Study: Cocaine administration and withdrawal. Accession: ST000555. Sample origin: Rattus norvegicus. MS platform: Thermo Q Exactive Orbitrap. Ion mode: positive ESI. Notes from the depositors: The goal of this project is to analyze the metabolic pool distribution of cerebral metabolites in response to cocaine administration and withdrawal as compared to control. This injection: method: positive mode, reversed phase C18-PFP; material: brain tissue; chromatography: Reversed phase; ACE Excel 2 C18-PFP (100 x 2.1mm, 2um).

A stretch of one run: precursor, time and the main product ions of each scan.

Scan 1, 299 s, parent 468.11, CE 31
s (>50%) | 451.19
m (15-50%) | 383.40, 435.16, 449.28, 450.22
w (<15%) | 392.33, 393.22, 394.21, 405.27, 406.22, 407.09, 407.91, 409.36, 410.51, 421.08, 422.33, 423.43, 425.10, 431.37, 432.12, 436.31, 458.55

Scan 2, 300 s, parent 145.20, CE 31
s (>50%) | 85.11, 127.05
w (<15%) | 86.12, 99.13, 103.12

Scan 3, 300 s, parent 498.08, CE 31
s (>50%) | 430.87, 451.08, 465.06, 479.11, 480.03, 481.07
m (15-50%) | 325.53, 339.23, 351.10, 353.12, 398.92, 422.05, 423.27, 424.50, 429.69, 437.24, 452.19, 453.19, 455.14, 466.31, 471.20, 488.28

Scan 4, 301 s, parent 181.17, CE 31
s (>50%) | 133.18, 134.14
m (15-50%) | 135.13
w (<15%) | 132.18, 136.22, 149.06, 160.93, 162.02, 163.09

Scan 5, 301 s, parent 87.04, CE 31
s (>50%) | 69.16
m (15-50%) | 55.05
w (<15%) | 57.22

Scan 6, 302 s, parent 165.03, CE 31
s (>50%) | 133.13
w (<15%) | 132.02, 133.99

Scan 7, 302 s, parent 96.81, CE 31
s (>50%) | 55.21, 69.10, 79.09
m (15-50%) | 66.95
w (<15%) | 68.20

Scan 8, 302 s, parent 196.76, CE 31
s (>50%) | 179.16
m (15-50%) | 137.19, 151.19, 154.03, 163.94, 165.01, 166.99, 168.15, 178.04
w (<15%) | 95.16, 109.17, 122.94, 138.13, 139.16, 140.03, 141.08, 150.14, 152.07, 153.08, 155.17, 161.09, 169.10

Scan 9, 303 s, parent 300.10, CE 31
s (>50%) | 283.08
w (<15%) | 281.16

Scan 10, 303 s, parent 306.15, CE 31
s (>50%) | 271.06
m (15-50%) | 259.13, 273.08, 287.13, 288.23, 289.03
w (<15%) | 213.22, 217.15, 231.18, 235.17, 245.13, 249.25, 260.08, 261.09, 262.41, 263.11, 269.17, 274.07, 275.05, 277.02, 279.11, 291.06

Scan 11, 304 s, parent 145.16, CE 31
s (>50%) | 85.14, 127.05
w (<15%) | 86.18, 99.12, 103.16

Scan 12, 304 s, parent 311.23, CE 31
s (>50%) | 167.14, 279.12, 293.16
m (15-50%) | 237.10, 265.15, 275.13, 278.06, 280.25, 281.07, 282.98, 292.09, 294.32, 311.34
w (<15%) | 177.19, 192.90, 219.25, 225.17, 247.25, 251.00, 264.31, 266.30, 267.12

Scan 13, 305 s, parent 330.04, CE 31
s (>50%) | 295.08
w (<15%) | 253.02, 283.10, 297.07, 311.20, 312.27, 313.10

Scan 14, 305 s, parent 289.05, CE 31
s (>50%) | 270.24
m (15-50%) | 271.21
w (<15%) | 100.10, 118.13, 144.15, 145.18, 243.14, 257.11

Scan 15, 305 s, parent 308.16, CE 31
s (>50%) | 289.93
m (15-50%) | 289.27
w (<15%) | 145.15, 146.14, 217.29, 290.95

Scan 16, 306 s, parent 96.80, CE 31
s (>50%) | 55.18, 69.20
w (<15%) | 68.24, 79.29, 97.20

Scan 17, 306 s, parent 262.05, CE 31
s (>50%) | 219.16, 229.03, 230.01, 233.04, 243.08
m (15-50%) | 161.18, 187.15, 189.20, 191.19, 201.14, 203.06, 215.07, 215.98, 217.08, 231.06, 234.13, 244.08, 245.17, 246.97, 247.89, 262.28
w (<15%) | 205.20

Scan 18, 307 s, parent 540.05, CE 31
s (>50%) | 507.26, 521.06, 522.15, 523.19
m (15-50%) | 281.48, 282.41, 395.05, 449.34, 454.57, 482.14, 493.21, 495.41, 496.69, 503.15, 508.88, 510.98, 529.82
w (<15%) | 283.18, 352.28, 406.13, 479.08, 509.86

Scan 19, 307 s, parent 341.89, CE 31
s (>50%) | 324.99
w (<15%) | 295.10, 309.11, 310.30, 323.19

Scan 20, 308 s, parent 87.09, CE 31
s (>50%) | 55.09, 69.19
w (<15%) | 57.19, 59.21

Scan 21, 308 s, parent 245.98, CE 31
s (>50%) | 227.10, 228.19, 229.10
m (15-50%) | 156.05, 199.03, 200.16, 203.07, 212.94, 215.09, 217.07
w (<15%) | 84.14, 147.22, 185.17, 187.23, 189.17, 201.06, 202.00, 209.00, 214.01, 219.08, 230.17, 231.19

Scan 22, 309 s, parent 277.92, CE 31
s (>50%) | 259.15
m (15-50%) | 201.03, 219.19, 221.09, 235.12, 241.31, 244.99, 245.96, 249.03, 260.13
w (<15%) | 202.05, 217.23, 218.31, 220.17, 227.12, 231.21, 234.36, 236.12, 242.24, 247.05, 250.06, 261.08

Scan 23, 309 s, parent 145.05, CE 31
s (>50%) | 85.13, 127.15
w (<15%) | 86.16, 99.17, 103.18

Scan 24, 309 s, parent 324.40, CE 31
s (>50%) | 306.29
m (15-50%) | 100.05, 287.26, 288.27, 305.33
w (<15%) | 113.12, 128.23, 207.21, 220.22, 221.24, 235.18, 239.28, 243.34, 244.23, 250.25, 258.25, 259.32, 261.27, 262.24, 280.29, 286.31, 307.32

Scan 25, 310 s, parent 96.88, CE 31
s (>50%) | 55.12, 69.21
m (15-50%) | 79.29
w (<15%) | 67.12, 70.22, 81.02

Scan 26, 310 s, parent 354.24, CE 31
s (>50%) | 103.08, 174.88
m (15-50%) | 336.66
w (<15%) | 307.22, 321.18, 335.33

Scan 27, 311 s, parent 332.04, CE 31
s (>50%) | 297.12
w (<15%) | 191.09, 285.13, 299.11, 313.16, 314.14, 314.94

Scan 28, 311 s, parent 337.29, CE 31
s (>50%) | 263.22, 319.03
m (15-50%) | 197.00, 305.07, 319.96, 337.33
w (<15%) | 167.00, 192.20, 249.43, 251.26, 264.31, 267.27, 275.48, 278.14, 291.20, 292.93, 304.30, 306.21, 307.06, 320.72, 322.05, 323.00

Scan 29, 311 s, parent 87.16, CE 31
s (>50%) | 55.10, 69.12
w (<15%) | 57.07

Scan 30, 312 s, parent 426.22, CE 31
s (>50%) | 373.16
m (15-50%) | 355.26
w (<15%) | 390.84
